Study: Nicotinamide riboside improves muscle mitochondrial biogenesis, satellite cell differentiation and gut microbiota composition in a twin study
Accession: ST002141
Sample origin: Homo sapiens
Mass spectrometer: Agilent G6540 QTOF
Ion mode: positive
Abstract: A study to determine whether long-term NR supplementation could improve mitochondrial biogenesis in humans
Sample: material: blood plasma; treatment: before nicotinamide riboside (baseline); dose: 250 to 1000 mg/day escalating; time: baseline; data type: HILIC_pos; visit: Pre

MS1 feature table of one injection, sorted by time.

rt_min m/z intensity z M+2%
4.75 1587.692 6.7e2 1 -
4.75 54.924 5.7e2 - -
4.75 77.073 4.7e2 - -
4.75 501.378 4.5e2 - -
4.75 65.607 4.3e2 - -
4.75 772.852 4.0e2 - -
4.76 140.068 2.1e3 - -
4.76 443.333 1.3e3 - -
4.76 1247.755 8.5e2 - -
4.76 1519.707 7.7e2 - -
4.76 736.853 6.1e2 - -
4.76 106.045 5.0e2 - -
4.76 55.075 4.3e2 - -
4.77 65.019 1.3e3 - -
4.77 1247.260 6.4e2 2 -
4.77 1349.239 5.5e2 - -
4.78 1348.739 1.1e3 1 -
4.78 1416.722 1.1e3 1 -
4.78 1280.750 9.8e2 - -
4.78 872.829 9.2e2 - -
4.78 1553.195 6.3e2 - -
4.78 1451.220 6.2e2 2 -
4.78 1417.228 5.9e2 - -
4.78 1587.195 5.9e2 - -
4.78 1213.270 5.9e2 - -
4.78 1009.295 5.7e2 - -
4.78 430.161 5.2e2 - -
4.78 1315.244 4.9e2 - -
4.79 1518.706 2.3e3 - -
4.79 1586.692 2.0e3 - -
4.79 1212.762 1.3e3 - -
4.79 1144.777 1.3e3 - -
4.79 1552.699 1.0e3 1 -
4.79 1484.713 9.2e2 1 -
4.79 369.296 7.9e2 - -
4.79 1043.299 7.2e2 2 -
4.79 1485.209 7.1e2 - -
4.79 1111.285 5.5e2 - -
4.79 1145.278 5.4e2 - -
4.79 975.304 5.2e2 - -
4.80 940.816 1.1e3 - -
4.80 804.841 7.9e2 - -
4.80 217.104 5.9e2 - -
4.80 941.320 5.0e2 - -
4.80 259.152 4.2e2 - -
4.82 1032.771 6.6e2 - -
4.82 1016.796 6.2e2 - -
4.82 527.431 6.1e2 - -
4.82 273.166 5.6e2 - -
4.82 1044.806 4.7e2 - -
4.82 587.544 4.5e2 - -
4.83 125.032 8.5e2 - -
4.83 948.810 7.5e2 - -
4.83 896.793 5.8e2 - -
4.83 136.112 4.5e2 - -
4.83 261.131 4.3e2 - -
4.83 628.495 4.3e2 - -
4.83 1152.776 4.2e2 - -
4.83 317.188 4.1e2 - -
4.83 644.493 4.1e2 - -
4.84 230.156 8.6e2 - -
4.84 540.886 7.8e2 - -
4.84 964.782 6.5e2 - -
4.84 1220.761 5.0e2 - -
4.84 1372.703 4.7e2 - -
4.84 880.825 4.5e2 - -
4.84 1440.694 4.5e2 - -
4.85 255.097 1.4e3 - -
4.85 608.876 1.0e3 - -
4.85 1100.757 7.2e2 - -
4.85 395.354 6.6e2 - -
4.85 157.170 5.2e2 - -
4.85 898.791 5.1e2 - -
4.85 830.807 4.4e2 - -
4.85 1034.768 4.1e2 - -
4.86 760.819 1.0e3 - -
4.86 828.808 9.5e2 - -
4.86 692.833 8.2e2 - -
4.86 1236.731 5.2e2 - -
4.86 1304.712 4.4e2 - -
4.86 694.830 4.4e2 - -
4.86 615.487 4.4e2 - -
4.87 126.103 6.9e2 - -
4.87 237.170 6.5e2 - -
4.87 354.892 4.4e2 - -
4.87 1084.784 4.2e2 - -
4.88 482.405 2.3e3 - -
4.88 527.436 5.8e2 - -
4.88 805.906 4.0e2 - -
4.88 666.383 4.0e2 - -
4.89 394.352 2.1e3 - -
4.89 133.032 1.3e3 - -
4.89 194.022 1.2e3 - -
4.89 329.997 1.2e3 - -
4.89 533.956 8.5e2 - -
4.89 104.053 7.5e2 - -
4.89 465.971 6.5e2 - -
4.89 239.149 6.5e2 - -
4.89 685.434 5.4e2 - -
4.89 213.195 5.3e2 - -
4.89 204.130 4.7e2 - -
4.90 198.052 1.8e3 - -
4.90 664.367 9.7e2 - -
4.90 450.316 5.4e2 - -
4.90 336.314 4.7e2 - -
4.90 242.221 4.2e2 - -
4.91 144.102 2.2e3 - -
4.91 408.368 1.4e3 - -
4.91 316.320 5.5e2 - -
4.91 558.855 5.4e2 - -
4.91 312.324 5.3e2 - -
4.91 497.423 4.8e2 - -
4.91 265.117 4.4e2 - -
4.91 195.188 4.2e2 - -
4.92 488.871 1.0e3 - -
4.92 360.323 8.9e2 1 -
4.92 156.041 5.6e2 - -
4.93 125.107 1.6e3 - -
4.93 380.337 1.4e3 1 -
4.93 512.415 1.3e3 - -
4.93 540.445 1.3e3 1 -
4.93 227.174 8.7e2 - -
4.93 308.294 8.2e2 - -
4.93 377.325 8.0e2 - -
4.93 105.954 7.9e2 - -
4.93 559.517 6.2e2 - -
4.93 242.157 5.8e2 - -
4.93 571.460 5.5e2 - -
4.93 312.361 4.7e2 - -
4.93 283.173 4.1e2 - -
4.94 216.923 1.7e3 - -
4.94 452.394 1.4e3 - -
4.94 624.845 1.1e3 - -
4.94 173.079 1.1e3 - -
4.94 218.920 6.1e2 - -
4.94 181.133 5.3e2 - -
4.94 237.231 4.6e2 - -
4.95 556.859 9.4e2 - -
4.95 600.467 6.8e2 1 -
4.95 161.129 6.3e2 - -
4.95 707.492 6.1e2 - -
4.95 90.934 4.2e2 - -
4.96 336.310 5.3e2 - -
4.96 225.128 4.9e2 - -
4.96 490.870 4.9e2 - -
4.97 146.980 2.2e3 - -
4.97 250.178 1.1e3 - -
4.97 352.898 8.8e2 - -
4.97 174.124 8.7e2 - -
4.97 284.909 7.1e2 - -
4.97 212.142 6.2e2 - -
4.97 256.174 5.0e2 - -
4.97 391.342 4.5e2 - -
4.98 413.265 1.4e3 1 -
4.98 420.884 9.4e2 - -
4.98 364.341 8.5e2 - -
4.98 435.322 6.5e2 - -
4.98 376.315 5.7e2 - -
4.98 145.986 5.1e2 - -
4.98 708.500 5.1e2 - -
4.99 103.955 1.5e3 - -
4.99 363.310 4.6e2 - -
4.99 628.496 4.4e2 - -
5.00 526.431 1.9e3 1 -
5.00 338.342 1.8e3 1 -
5.00 168.122 7.3e2 - -
5.01 570.457 1.5e3 - -
5.01 242.222 6.6e2 - -
5.01 640.368 6.4e2 - -
5.01 702.533 4.6e2 - -
5.02 496.420 1.1e3 - -
5.03 280.987 1.9e3 - -
5.03 424.363 1.4e3 - -
5.03 538.983 7.0e2 - -
5.03 443.332 4.1e2 - -
5.04 593.019 2.4e3 1 -
5.04 783.028 2.1e3 - -
5.04 259.005 2.1e3 - -
5.04 468.389 1.2e3 - -
5.04 104.071 1.1e3 - -
5.04 326.992 5.4e2 - -
5.04 618.382 4.8e2 - -
5.04 150.112 4.8e2 - -
5.05 396.039 8.2e2 - -
5.05 424.992 3.9e2 - -
5.06 438.379 2.6e3 - -
5.06 348.974 1.1e3 - -
5.06 644.495 5.7e2 - -
5.06 370.059 5.4e2 - -
5.06 395.359 5.2e2 - -
5.07 158.068 1.6e3 - -
5.07 382.379 1.3e3 - -
5.07 139.123 1.1e3 - -
5.07 270.959 1.0e3 - -
5.07 584.471 6.8e2 - -
5.07 243.286 5.9e2 - -
5.07 339.347 5.1e2 - -
5.08 241.155 2.3e3 - -
5.08 212.146 6.2e2 - -
5.08 923.009 5.7e2 - -
5.09 90.976 1.5e3 - -
5.09 685.436 6.5e2 - -
5.09 282.280 4.4e2 - -
5.10 391.284 8.2e2 - -
5.10 227.154 5.3e2 - -
5.11 55.054 1.3e3 - -
5.11 663.452 8.0e2 - -
5.11 174.122 7.1e2 - -
5.11 242.158 4.9e2 - -
5.11 224.096 4.3e2 - -
5.12 130.086 6.4e2 - -
5.12 131.082 5.7e2 - -
5.12 497.424 5.3e2 - -
5.12 780.632 4.2e2 - -
5.12 196.022 3.9e2 - -
5.13 103.039 1.2e3 - -
5.13 60.081 1.1e3 - -
5.13 217.994 7.9e2 - -
5.13 200.068 7.7e2 - -
5.13 284.910 6.5e2 - -
5.13 237.235 5.3e2 - -
5.13 599.233 4.4e2 - -
5.13 223.153 4.0e2 - -
5.14 296.009 2.3e3 - -
5.14 422.098 1.3e3 - -
5.14 228.022 1.3e3 - -
5.14 322.280 5.7e2 - -
5.14 472.174 4.7e2 - -
5.15 430.161 2.4e3 1 17
5.15 154.027 1.5e3 - -
5.15 359.124 1.5e3 1 -
5.15 778.516 4.8e2 - -
5.16 483.408 8.1e2 - -
5.16 212.144 5.0e2 - -
5.16 210.161 4.4e2 - -
5.16 334.137 4.2e2 - -
5.17 160.107 9.9e2 - -
5.17 395.354 8.3e2 - -
5.17 378.326 5.1e2 - -
5.18 146.082 1.1e3 - -
5.18 614.482 9.9e2 - -
5.18 592.369 9.6e2 - -
5.18 119.016 9.0e2 - -
5.18 439.382 7.8e2 - -
5.18 413.269 5.0e2 - -
5.18 537.535 5.0e2 - -
5.18 128.081 4.9e2 - -
5.18 336.312 4.7e2 - -
5.19 199.129 7.3e2 - -
5.19 136.044 6.4e2 - -
5.20 215.138 6.8e2 - -
5.20 339.345 6.2e2 - -
5.20 384.346 4.9e2 - -
5.20 435.316 4.7e2 - -
5.20 707.488 4.5e2 - -
5.20 156.114 4.5e2 - -
5.21 173.079 7.2e2 - -
5.21 425.364 5.6e2 - -
5.22 242.224 4.8e2 - -
5.23 226.159 1.0e3 - -
5.23 164.121 7.2e2 - -
5.23 212.173 5.8e2 - -
5.23 409.370 4.9e2 - -
5.23 195.184 4.6e2 - -
5.23 172.108 4.5e2 - -
5.24 198.127 2.4e3 - -
5.24 139.123 8.9e2 - -
5.24 316.322 5.0e2 - -
5.24 146.117 4.9e2 - -
5.25 245.161 9.0e2 - -
5.25 148.097 6.4e2 - -
5.25 322.281 4.4e2 - -
5.27 251.184 8.2e2 - -
5.27 309.225 7.6e2 - -
5.27 686.437 6.5e2 - -
5.28 376.315 6.3e2 - -
5.28 557.444 5.8e2 - -
5.28 469.391 5.4e2 - -
5.28 171.149 4.6e2 - -
5.28 615.486 4.2e2 - -
5.28 226.184 4.2e2 - -
5.29 79.990 9.6e2 - -
5.29 158.094 5.0e2 - -
5.29 244.192 4.7e2 - -
5.29 637.354 4.3e2 - -
5.30 222.113 1.0e3 - -
5.30 142.097 7.0e2 - -
5.30 150.112 5.6e2 - -
5.30 184.144 4.0e2 - -
5.30 145.097 3.9e2 - -
5.31 391.340 6.6e2 - -
5.31 330.098 6.2e2 - -
5.31 193.142 5.7e2 - -
5.31 395.356 5.5e2 - -
5.31 109.076 4.9e2 - -
5.31 378.322 4.9e2 - -
5.31 319.225 4.3e2 - -
5.32 391.284 9.6e2 - -
5.32 513.418 5.9e2 - -
5.32 145.076 4.9e2 - -
5.32 363.308 4.0e2 - -
5.33 123.044 2.5e3 - -
5.33 359.124 2.2e3 1 -
5.33 147.044 1.0e3 - -
5.33 457.161 5.8e2 - -
5.33 417.151 5.7e2 - -
5.33 334.137 5.4e2 - -
5.33 474.184 5.1e2 - -
5.33 547.491 4.6e2 - -
5.33 337.142 4.3e2 - -
5.34 599.238 1.4e3 1 -
5.34 119.049 1.1e3 - -
5.34 212.144 7.3e2 - -
5.34 199.127 7.3e2 - -
5.34 208.134 7.1e2 - -
5.34 377.323 6.7e2 - -
5.34 432.121 5.8e2 - -
5.34 446.133 5.5e2 - -
5.34 572.237 5.5e2 - -
5.34 333.299 4.4e2 - -
5.35 386.124 1.4e3 - -
5.35 599.234 9.9e2 1 -
5.35 129.102 7.0e2 - -
5.35 414.269 6.6e2 - -
5.35 528.200 5.6e2 - -
5.35 362.332 4.3e2 - -
5.35 767.352 4.2e2 - -
5.35 196.145 4.2e2 - -
5.36 416.146 1.1e3 - -
5.36 266.172 9.9e2 - -
5.36 502.202 7.6e2 1 -
5.36 237.169 7.5e2 - -
5.36 390.104 6.3e2 - -
5.36 244.079 6.1e2 - -
5.36 388.355 4.2e2 - -
5.37 132.101 1.5e3 - -
5.37 211.070 9.9e2 - -
5.37 295.210 6.3e2 - -
5.38 276.145 2.4e3 - -
5.38 685.434 1.0e3 - -
5.38 472.171 7.2e2 - -
5.38 571.463 6.5e2 - -
5.38 155.081 5.2e2 - -
5.38 644.494 4.1e2 - -
5.39 182.985 7.2e2 - -
5.40 367.142 1.4e3 - -
5.41 391.102 2.3e3 - -
5.41 288.088 7.9e2 - -
5.41 529.294 5.9e2 - -
5.41 202.067 4.9e2 - -
5.41 200.102 4.1e2 - -
5.42 303.226 1.1e3 - -
5.42 240.095 9.9e2 - -
5.42 559.515 6.2e2 - -
5.42 584.471 5.6e2 - -
5.43 105.042 1.6e3 - -
5.43 754.618 4.1e2 - -
5.43 289.074 4.1e2 - -
5.43 124.040 4.0e2 - -
5.44 377.326 8.7e2 - -
5.44 224.096 7.9e2 - -
5.44 309.225 6.0e2 - -
5.44 226.189 5.4e2 - -
5.44 145.100 4.3e2 - -
5.44 120.048 4.2e2 - -
5.44 497.422 4.1e2 - -
5.45 140.068 1.4e3 - -
5.45 241.129 1.3e3 - -
5.45 141.958 6.4e2 - -
5.45 243.288 6.3e2 - -
5.45 237.232 5.9e2 - -
5.45 358.306 4.6e2 - -
5.45 281.197 4.5e2 - -
5.45 65.018 4.4e2 - -
5.46 413.266 1.7e3 - -
5.46 406.329 9.7e2 - -
5.46 163.059 5.6e2 - -
5.46 158.092 4.4e2 - -
5.47 450.319 7.0e2 - -
5.47 114.055 6.4e2 - -
5.47 316.323 4.2e2 - -
5.47 407.072 4.1e2 - -
5.48 413.083 1.1e3 - -
5.48 212.141 6.4e2 - -
5.48 187.078 5.5e2 - -
5.48 584.475 5.1e2 - -
5.48 387.121 5.0e2 - -
5.48 392.105 4.3e2 - -
5.49 173.091 2.0e3 - -
5.49 152.071 4.8e2 - -
5.49 57.033 4.8e2 - -
5.49 569.379 4.8e2 - -
5.49 172.955 4.6e2 - -
5.50 180.087 2.2e3 - -
5.50 395.354 6.7e2 - -
5.50 190.107 6.4e2 - -
5.50 322.284 5.7e2 - -
5.51 82.944 5.6e2 - -
5.51 394.163 4.7e2 - -
5.51 145.984 4.7e2 - -
